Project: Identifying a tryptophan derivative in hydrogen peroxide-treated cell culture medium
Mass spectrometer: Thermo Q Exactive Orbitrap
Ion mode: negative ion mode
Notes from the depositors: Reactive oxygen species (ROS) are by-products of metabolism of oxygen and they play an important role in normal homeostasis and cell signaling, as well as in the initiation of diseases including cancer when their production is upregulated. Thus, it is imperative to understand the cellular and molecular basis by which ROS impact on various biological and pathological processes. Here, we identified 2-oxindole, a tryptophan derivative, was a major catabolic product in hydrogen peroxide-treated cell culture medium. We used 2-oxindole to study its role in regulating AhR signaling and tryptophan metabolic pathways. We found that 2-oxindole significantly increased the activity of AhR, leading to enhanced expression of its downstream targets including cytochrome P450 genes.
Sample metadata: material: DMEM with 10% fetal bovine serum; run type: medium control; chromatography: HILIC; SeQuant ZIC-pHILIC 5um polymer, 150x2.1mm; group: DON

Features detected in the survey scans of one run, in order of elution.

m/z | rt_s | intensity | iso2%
163.0617 | 1061 | 2.2e4 | -
172.9161 | 1061 | 2.2e4 | -
93.0178 | 1062 | 5.1e4 | -
194.9392 | 1065 | 4.6e4 | -
152.9702 | 1067 | 3.9e4 | -
94.9966 | 1072 | 4.9e4 | -
156.9542 | 1072 | 1.9e4 | -
132.9833 | 1073 | 2.1e4 | -
137.9529 | 1073 | 1.8e4 | -
163.0617 | 1079 | 1.7e4 | -
117.9276 | 1080 | 5.8e4 | -
76.9902 | 1080 | 3.8e4 | -
168.9479 | 1080 | 3.6e4 | -
195.9053 | 1082 | 7.2e4 | -
272.8833 | 1082 | 6.8e4 | -
148.9610 | 1082 | 6.1e4 | -
114.9331 | 1082 | 2.3e4 | -
143.9147 | 1082 | 1.6e4 | -
172.9162 | 1083 | 2.4e4 | -
93.0178 | 1085 | 4.7e4 | -
94.9961 | 1086 | 5.3e4 | -
134.9600 | 1086 | 4.9e4 | -
214.9332 | 1089 | 1.8e4 | -
256.8905 | 1090 | 2.4e4 | -
188.9537 | 1092 | 3.3e4 | -
107.0352 | 1097 | 3.8e4 | -
94.9966 | 1104 | 4.9e4 | -
114.9320 | 1105 | 3.7e4 | -
328.8797 | 1107 | 1.7e4 | -
91.0389 | 1110 | 8.7e4 | -
93.0179 | 1110 | 5.0e4 | -
174.9546 | 1114 | 5.8e4 | -
93.0178 | 1116 | 5.1e4 | -
194.9392 | 1116 | 4.7e4 | -
94.9961 | 1119 | 5.0e4 | -
94.9625 | 1125 | 5.3e4 | -
172.9158 | 1125 | 2.3e4 | -
94.9964 | 1129 | 5.4e4 | -
93.0178 | 1132 | 5.5e4 | -
174.9614 | 1135 | 2.2e4 | -
174.9540 | 1136 | 1.0e5 | -
93.0178 | 1136 | 6.1e4 | -
219.0659 | 1136 | 5.3e4 | -
243.0811 | 1136 | 2.3e4 | -
251.0624 | 1136 | 2.0e4 | -
234.9212 | 1136 | 1.7e4 | -
185.0901 | 1137 | 7.5e4 | -
319.0635 | 1137 | 7.4e4 | -
229.0803 | 1137 | 3.2e4 | -
91.0050 | 1137 | 2.4e4 | -
291.0552 | 1137 | 1.9e4 | -
173.9567 | 1139 | 1.6e5 | -
285.0382 | 1139 | 2.9e4 | -
230.0755 | 1139 | 1.7e4 | -
313.1859 | 1140 | 3.5e4 | -
351.0102 | 1140 | 1.9e4 | -
114.9352 | 1143 | 1.1e5 | -
203.0882 | 1143 | 6.1e4 | 14
146.9650 | 1143 | 5.6e4 | -
293.1759 | 1143 | 1.7e4 | -
91.0389 | 1144 | 9.1e4 | -
94.9960 | 1144 | 5.4e4 | -
172.9160 | 1148 | 2.2e4 | -
107.9331 | 1151 | 8.2e4 | -
194.8680 | 1154 | 2.2e4 | -
94.9965 | 1162 | 5.3e4 | -
93.0179 | 1165 | 5.4e4 | -
196.8662 | 1167 | 1.9e4 | -
194.9392 | 1170 | 4.1e4 | -
172.9162 | 1170 | 2.3e4 | -
158.9753 | 1170 | 1.7e4 | -
93.0178 | 1179 | 4.9e4 | -
93.0178 | 1187 | 5.0e4 | -
194.9392 | 1188 | 3.7e4 | -
91.0366 | 1193 | 2.3e4 | -
237.9502 | 1193 | 2.2e4 | -
94.9961 | 1195 | 5.4e4 | -
236.9529 | 1195 | 3.3e4 | -
235.0786 | 1196 | 4.0e4 | -
116.9387 | 1196 | 2.0e4 | -
174.1006 | 1196 | 1.9e4 | -
213.0839 | 1197 | 2.4e4 | -
301.0507 | 1197 | 1.7e4 | -
195.0857 | 1200 | 1.3e5 | -
174.1070 | 1200 | 1.0e5 | -
83.0240 | 1200 | 6.8e4 | -
138.0925 | 1201 | 7.8e4 | -
205.0941 | 1201 | 5.7e4 | -
94.9630 | 1201 | 5.1e4 | -
229.0616 | 1201 | 3.2e4 | -
178.0591 | 1201 | 2.3e4 | -
174.1006 | 1201 | 2.1e4 | -
156.0769 | 1201 | 2.0e4 | -
245.0869 | 1201 | 1.9e4 | -
295.0337 | 1201 | 1.8e4 | -
253.0768 | 1201 | 1.7e4 | -
106.0399 | 1203 | 1.3e5 | -
146.9650 | 1203 | 5.7e4 | -
107.0352 | 1203 | 2.9e4 | -
239.0699 | 1203 | 1.8e4 | -
